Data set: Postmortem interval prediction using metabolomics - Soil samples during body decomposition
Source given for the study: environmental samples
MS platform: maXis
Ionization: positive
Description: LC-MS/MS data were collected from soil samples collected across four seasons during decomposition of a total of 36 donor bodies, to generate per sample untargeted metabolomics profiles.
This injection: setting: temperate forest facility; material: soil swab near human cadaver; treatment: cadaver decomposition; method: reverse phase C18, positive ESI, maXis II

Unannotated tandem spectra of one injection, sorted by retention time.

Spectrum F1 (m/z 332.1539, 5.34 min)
picco 76.9589: 5
picco 105.0355: 7
picco 123.1128: 5
picco 125.0967: 5
picco 141.1093: 5
picco 143.0197: 7
picco 149.0605: 100
picco 150.0613: 8
picco 159.1167: 7
picco 171.0999: 7
picco 173.1157: 14
picco 181.1204: 7
picco 185.9986: 7
picco 211.1332: 8
picco 212.1060: 6
picco 217.1016: 8
picco 217.1304: 7
picco 233.0827: 6
picco 246.9554: 4
picco 247.0998: 10
picco 277.2133: 6
picco 277.2408: 5
picco 295.2193: 8
picco 295.2426: 6
picco 296.1935: 4
picco 297.1941: 5
picco 301.1444: 6
picco 305.2192: 7
picco 315.1117: 5
picco 316.1371: 7

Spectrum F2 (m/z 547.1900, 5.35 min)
picco 233.0798: 20
picco 261.1119: 6
picco 335.2181: 20
picco 336.2255: 6
picco 337.0383: 8
picco 337.1041: 100
picco 338.1045: 14
picco 339.2519: 6
picco 545.2085: 6
picco 545.3170: 9
picco 545.3556: 11

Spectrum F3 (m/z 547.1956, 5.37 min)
picco 233.0782: 14
picco 337.1027: 100
picco 338.1065: 21
picco 339.1062: 7
picco 545.3421: 10

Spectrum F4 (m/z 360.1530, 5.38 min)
picco 99.0346: 10
picco 104.9871: 7
picco 105.0120: 6
picco 105.0325: 11
picco 107.0901: 8
picco 121.0333: 6
picco 137.0966: 6
picco 137.1276: 11
picco 149.0632: 9
picco 150.0606: 9
picco 155.1052: 9
picco 163.0434: 10
picco 163.0729: 100
picco 164.0869: 24
picco 171.0716: 7
picco 179.0692: 69
picco 180.0783: 15
picco 183.0612: 6
picco 183.1348: 8
picco 189.0897: 10
picco 190.1723: 8
picco 191.1354: 6
picco 192.0741: 11
picco 205.1606: 8
picco 213.1196: 6
picco 218.1547: 7
picco 225.1517: 10
picco 279.2376: 7
picco 287.2247: 7
picco 299.2552: 8
picco 312.2902: 10
picco 322.2913: 6
picco 341.2569: 7
picco 343.2479: 12
picco 358.1802: 9
picco 358.2328: 7

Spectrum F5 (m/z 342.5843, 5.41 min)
picco 105.0342: 100
picco 106.0345: 4
picco 125.0972: 7
picco 131.0876: 6
picco 148.9697: 6
picco 149.0597: 92
picco 150.0624: 7
picco 150.9563: 4
picco 151.1197: 6
picco 163.0444: 7
picco 163.0742: 47
picco 164.0206: 4
picco 164.0759: 14
picco 177.0210: 4
picco 178.0602: 4
picco 194.9681: 8
picco 204.9627: 5
picco 212.9845: 13
picco 213.0733: 4
picco 231.0014: 5
picco 237.0012: 4
picco 238.9971: 13
picco 265.0136: 6
picco 267.0143: 10
picco 283.0248: 75
picco 284.0275: 12
picco 285.0310: 17
picco 306.0407: 4
picco 307.1833: 5
picco 323.2531: 6
picco 340.1075: 5
picco 340.2325: 4

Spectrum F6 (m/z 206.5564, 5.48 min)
picco 104.9850: 13
picco 105.0333: 100
picco 105.0694: 12
picco 106.0380: 8
picco 143.9981: 17
picco 154.9762: 11
picco 166.0937: 25
picco 179.0048: 11
picco 188.0992: 13
picco 197.0142: 17

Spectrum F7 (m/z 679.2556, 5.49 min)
picco 337.1043: 42
picco 338.1086: 13
picco 363.1165: 5
picco 365.1342: 100
picco 366.1412: 27

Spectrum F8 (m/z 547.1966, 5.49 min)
picco 233.0773: 12
picco 337.1037: 100
picco 338.1065: 14
picco 545.3390: 9

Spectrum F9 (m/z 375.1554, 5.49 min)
picco 97.1006: 11
picco 102.0894: 8
picco 107.0817: 13
picco 109.0996: 11
picco 135.1227: 11
picco 139.0894: 8
picco 148.9715: 12
picco 149.0589: 100
picco 150.0729: 12
picco 151.1112: 9
picco 183.1019: 8
picco 191.0976: 11
picco 197.0611: 6
picco 200.1141: 13
picco 225.0701: 8
picco 243.1295: 6
picco 249.9587: 4
picco 267.1519: 10
picco 270.1405: 6
picco 275.1685: 9
picco 277.0893: 9
picco 287.1632: 7
picco 299.2494: 5
picco 313.2388: 6
picco 315.0876: 9
picco 317.1785: 6
picco 325.2380: 4
picco 344.1913: 5
picco 353.1956: 8
picco 359.0970: 8
picco 359.1269: 8
picco 359.1528: 6
picco 373.1142: 5
picco 373.1801: 10
picco 373.2534: 8
picco 373.2952: 7

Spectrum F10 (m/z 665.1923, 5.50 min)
picco 105.0305: 5
picco 123.0849: 5
picco 140.0264: 4
picco 149.0651: 4
picco 173.1300: 4
picco 191.1125: 8
picco 193.0873: 4
picco 203.1523: 5
picco 241.0757: 4
picco 265.0590: 6
picco 265.1261: 4
picco 298.0946: 4
picco 337.1044: 100
picco 338.1030: 29
picco 339.0574: 6
picco 339.2524: 4
picco 340.1201: 5
picco 349.1674: 6
picco 349.2294: 4
picco 351.0829: 5
picco 352.1260: 7
picco 352.1749: 7
picco 353.0757: 17
picco 353.2150: 4
picco 354.0835: 8
picco 365.1317: 6
picco 367.1779: 6
picco 369.1868: 5
picco 371.0771: 4
picco 385.1961: 4
picco 508.2840: 7
picco 628.3531: 4
picco 662.3153: 4
picco 663.3398: 6
picco 663.4235: 5

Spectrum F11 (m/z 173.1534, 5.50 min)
picco 103.0726: 9
picco 173.1498: 100

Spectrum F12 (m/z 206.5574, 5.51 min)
picco 91.0528: 15
picco 105.0154: 31
picco 105.0354: 100
picco 105.0719: 5
picco 158.9659: 16
picco 160.9821: 17
picco 162.0153: 14
picco 181.9722: 15
picco 196.9874: 11
picco 197.0163: 9
picco 200.9880: 15
